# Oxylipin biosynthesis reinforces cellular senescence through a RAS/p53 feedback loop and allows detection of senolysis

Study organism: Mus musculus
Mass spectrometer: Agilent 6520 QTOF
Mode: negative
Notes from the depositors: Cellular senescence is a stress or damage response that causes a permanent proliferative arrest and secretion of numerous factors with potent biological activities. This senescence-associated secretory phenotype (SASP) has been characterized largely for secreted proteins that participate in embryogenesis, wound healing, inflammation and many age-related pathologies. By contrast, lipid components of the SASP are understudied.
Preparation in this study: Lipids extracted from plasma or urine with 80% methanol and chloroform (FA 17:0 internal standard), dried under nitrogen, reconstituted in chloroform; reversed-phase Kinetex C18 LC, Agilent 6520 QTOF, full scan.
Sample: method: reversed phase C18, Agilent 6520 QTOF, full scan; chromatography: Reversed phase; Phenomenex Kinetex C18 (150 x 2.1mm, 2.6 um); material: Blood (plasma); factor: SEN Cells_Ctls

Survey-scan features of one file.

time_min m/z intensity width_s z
29.22 211.130 1.7e3 14 -
29.22 125.095 1.7e3 133 -
29.22 157.085 1.7e3 19 -
29.22 691.580 8.5e2 14 -
29.24 772.576 2.2e3 9 -
29.24 204.972 1.4e3 15 -
29.24 492.324 1.1e3 15 -
29.24 556.003 9.0e2 69 -
29.25 739.525 1.5e3 14 -
29.25 860.555 1.4e3 16 -
29.25 723.532 1.4e3 6 -
29.25 693.568 1.3e3 21 -
29.25 288.996 1.2e3 21 -
29.25 565.516 1.1e3 27 -
29.25 695.296 8.8e2 9 -
29.25 686.489 8.3e2 9 -
29.27 732.499 1.9e3 42 -
29.27 157.052 1.1e3 6 -
29.27 549.501 1.1e3 9 -
29.29 719.550 1.5e3 15 -
29.29 111.080 1.4e3 24 -
29.29 171.066 1.3e3 7 -
29.29 184.178 1.1e3 66 -
29.29 495.414 1.1e3 6 -
29.29 731.569 9.5e2 11 -
29.29 659.519 8.6e2 12 -
29.29 101.022 7.9e2 21 -
29.30 797.539 2.3e3 39 1
29.30 599.540 1.8e3 64 -
29.30 579.507 1.3e3 8 -
29.30 593.504 1.1e3 6 -
29.30 609.505 1.1e3 18 -
29.30 625.444 1.1e3 12 -
29.30 1023.743 8.1e2 11 -
29.32 791.552 2.3e3 24 -
29.32 825.596 2.0e3 9 -
29.32 84.012 1.4e3 19 -
29.32 805.613 1.2e3 18 -
29.32 713.603 1.2e3 27 -
29.32 1122.010 9.7e2 34 -
29.32 551.489 8.9e2 7 -
29.34 479.438 2.1e3 54 -
29.34 732.511 1.9e3 27 -
29.34 796.580 1.0e3 9 -
29.34 151.109 1.0e3 38 -
29.34 185.962 7.8e2 17 -
29.35 834.540 1.4e3 6 -
29.35 855.595 1.3e3 16 -
29.35 800.549 1.1e3 29 -
29.35 756.552 1.0e3 15 -
29.35 425.314 1.0e3 19 -
29.37 480.443 1.3e3 47 -
29.37 137.093 1.1e3 15 -
29.37 921.724 7.7e2 17 -
29.39 127.070 2.2e3 6 -
29.39 705.569 1.2e3 6 -
29.39 409.320 1.0e3 9 -
29.39 691.574 9.7e2 12 -
29.39 114.064 8.9e2 16 -
29.39 802.591 8.0e2 8 -
29.41 810.532 2.3e3 90 -
29.41 839.582 1.4e3 12 -
29.41 864.591 1.3e3 9 -
29.41 898.581 1.2e3 15 -
29.41 809.619 1.2e3 12 -
29.41 724.536 1.1e3 20 -
29.41 808.402 1.1e3 12 -
29.41 814.560 1.1e3 8 -
29.41 695.405 9.7e2 10 -
29.41 1021.768 8.6e2 10 -
29.42 595.502 1.1e3 27 -
29.42 675.578 8.3e2 15 -
29.44 772.581 2.0e3 35 -
29.44 157.087 1.9e3 7 -
29.44 190.944 1.6e3 21 -
29.44 715.585 1.2e3 11 -
29.44 143.104 1.1e3 48 -
29.44 171.067 1.1e3 9 -
29.44 677.596 1.0e3 12 -
29.44 304.237 9.2e2 21 -
29.46 847.643 1.9e3 28 -
29.46 770.548 1.5e3 18 -
29.46 780.563 1.2e3 16 -
29.46 593.490 1.1e3 10 -
29.46 194.989 8.6e2 23 -
29.47 717.552 1.4e3 9 -
29.47 432.339 1.0e3 58 -
29.49 705.540 1.5e3 15 -
29.49 330.290 1.3e3 39 -
29.49 179.140 8.4e2 12 -
29.49 163.111 7.7e2 8 -
29.51 748.390 1.7e3 27 -
29.51 811.536 1.7e3 23 -
29.51 325.307 1.6e3 42 -
29.51 807.602 1.4e3 16 -
29.51 607.502 1.2e3 20 -
29.51 709.944 1.1e3 35 -
29.51 439.328 1.1e3 7 -
29.51 593.497 9.9e2 7 -
29.52 702.541 1.8e3 45 -
